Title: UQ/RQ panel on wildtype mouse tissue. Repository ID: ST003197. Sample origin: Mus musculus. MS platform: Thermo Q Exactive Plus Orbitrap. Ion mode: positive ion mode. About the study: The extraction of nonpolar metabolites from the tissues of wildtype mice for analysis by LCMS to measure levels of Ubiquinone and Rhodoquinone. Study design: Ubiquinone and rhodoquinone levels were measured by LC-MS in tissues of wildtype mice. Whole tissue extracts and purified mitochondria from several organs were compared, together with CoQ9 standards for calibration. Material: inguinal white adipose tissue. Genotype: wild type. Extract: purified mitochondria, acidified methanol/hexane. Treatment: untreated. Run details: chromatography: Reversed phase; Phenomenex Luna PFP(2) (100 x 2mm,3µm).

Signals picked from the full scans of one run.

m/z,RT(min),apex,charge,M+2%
760.6,10.89,8.1e4,-,-
808.6,10.89,7.9e4,-,-
605.5,10.90,2.2e4,1,-
806.6,10.90,8.9e4,-,-
610.2,10.91,2.8e4,1,-
815.7,10.91,1.7e4,-,-
806.6,10.92,8.4e4,1,-
760.6,10.92,7.7e4,-,-
605.5,10.92,2.3e4,-,-
610.2,10.93,2.8e4,-,-
807.6,10.93,4.0e4,-,-
627.5,10.93,1.6e4,-,-
928.8,10.94,3.1e4,-,-
680.5,10.94,2.9e4,-,-
758.6,10.95,1.2e5,-,-
808.6,10.95,7.5e4,-,-
929.8,10.95,1.7e4,1,-
760.6,10.95,7.4e4,1,-
664.5,10.96,7.7e4,-,-
760.6,10.97,7.3e4,-,-
680.5,10.97,2.8e4,-,-
620.4,10.97,1.9e4,-,-
758.6,10.97,1.1e5,-,-
807.6,10.98,4.1e4,-,-
815.7,10.99,1.6e4,-,-
603.5,10.99,1.6e4,-,-
815.7,11.00,1.7e4,-,-
760.6,11.02,7.9e4,-,-
610.2,11.02,2.6e4,-,-
758.6,11.03,1.1e5,-,-
605.5,11.03,1.9e4,1,-
758.6,11.04,1.1e5,-,-
807.6,11.04,4.1e4,-,-
767.6,11.04,2.4e4,-,-
807.6,11.05,3.8e4,-,-
758.6,11.06,1.1e5,-,-
760.6,11.06,7.2e4,1,-
809.6,11.06,3.5e4,-,-
748.5,11.07,6.4e4,-,-
758.6,11.08,1.1e5,-,-
680.5,11.09,3.0e4,-,-
663.5,11.09,1.1e5,1,-
806.6,11.09,7.5e4,-,-
749.5,11.09,4.3e4,-,-
761.6,11.10,3.0e4,-,-
815.7,11.10,1.5e4,-,-
758.6,11.10,1.1e5,-,-
603.5,11.10,1.7e4,1,-
610.2,11.11,2.8e4,-,-
806.6,11.12,8.0e4,1,-
929.8,11.12,1.6e4,-,-
761.6,11.12,3.1e4,-,-
900.7,11.12,2.0e4,-,-
605.6,11.13,2.2e4,-,-
612.2,11.13,1.7e4,-,-
605.5,11.15,2.0e4,-,-
815.7,11.15,1.7e4,1,-
760.6,11.15,7.3e4,-,-
758.6,11.16,1.1e5,-,-
806.6,11.16,7.8e4,-,-
664.5,11.16,7.2e4,-,-
761.6,11.17,3.2e4,-,-
815.7,11.17,1.8e4,-,-
664.5,11.18,7.7e4,-,-
758.6,11.18,1.1e5,-,-
760.6,11.19,7.4e4,-,-
808.6,11.20,7.2e4,-,-
815.7,11.20,1.6e4,-,-
664.5,11.20,7.3e4,-,-
815.7,11.21,1.8e4,-,-
605.5,11.21,1.9e4,-,-
761.6,11.22,3.2e4,-,-
808.6,11.22,7.1e4,-,-
834.6,11.22,3.4e4,-,-
605.5,11.23,2.2e4,-,-
603.5,11.23,1.6e4,1,-
758.6,11.24,1.1e5,-,-
806.6,11.24,7.6e4,-,-
836.5,11.24,3.7e4,-,-
761.6,11.24,3.3e4,-,-
664.5,11.25,7.4e4,-,-
760.6,11.26,7.6e4,-,-
758.6,11.26,1.1e5,-,-
663.5,11.28,1.1e5,-,-
758.6,11.29,1.1e5,-,-
806.6,11.29,7.6e4,-,-
760.6,11.29,7.8e4,-,-
766.5,11.29,4.8e4,-,-
758.6,11.29,1.1e5,-,-
605.5,11.30,1.9e4,-,-
815.7,11.30,1.7e4,-,-
928.8,11.30,2.8e4,-,-
786.6,11.31,1.8e4,1,-
808.6,11.31,7.4e4,-,-
748.5,11.31,6.6e4,-,-
716.5,11.31,4.4e4,-,-
834.6,11.31,3.4e4,-,-
605.5,11.31,1.9e4,-,-
663.5,11.32,1.2e5,1,-
603.5,11.33,1.8e4,-,-
605.5,11.33,2.1e4,-,-
663.5,11.33,1.2e5,-,-
760.6,11.33,7.8e4,-,-
605.5,11.34,2.3e4,-,-
806.6,11.35,7.7e4,-,-
758.6,11.36,1.2e5,-,-
815.7,11.36,1.5e4,-,-
663.5,11.36,1.2e5,-,-
808.6,11.37,6.6e4,-,-
663.5,11.38,1.2e5,-,-
760.6,11.38,7.3e4,-,-
808.6,11.38,7.2e4,-,-
928.8,11.38,2.8e4,-,-
758.6,11.39,1.1e5,-,-
664.5,11.39,7.3e4,-,-
605.5,11.39,2.0e4,-,-
760.6,11.40,7.7e4,1,-
758.6,11.40,1.1e5,-,-
605.5,11.41,2.1e4,-,-
760.6,11.41,7.7e4,-,-
815.7,11.42,1.7e4,-,-
681.5,11.42,1.5e4,-,-
663.5,11.42,1.2e5,-,-
605.5,11.42,2.1e4,-,-
603.5,11.43,1.5e4,-,-
605.5,11.44,2.0e4,1,-
815.7,11.44,1.6e4,1,-
664.5,11.44,7.0e4,-,-
760.6,11.45,7.7e4,-,-
928.8,11.46,2.5e4,-,-
605.5,11.46,2.1e4,-,-
760.6,11.47,7.4e4,-,-
815.7,11.47,1.6e4,-,-
605.5,11.49,2.0e4,-,-
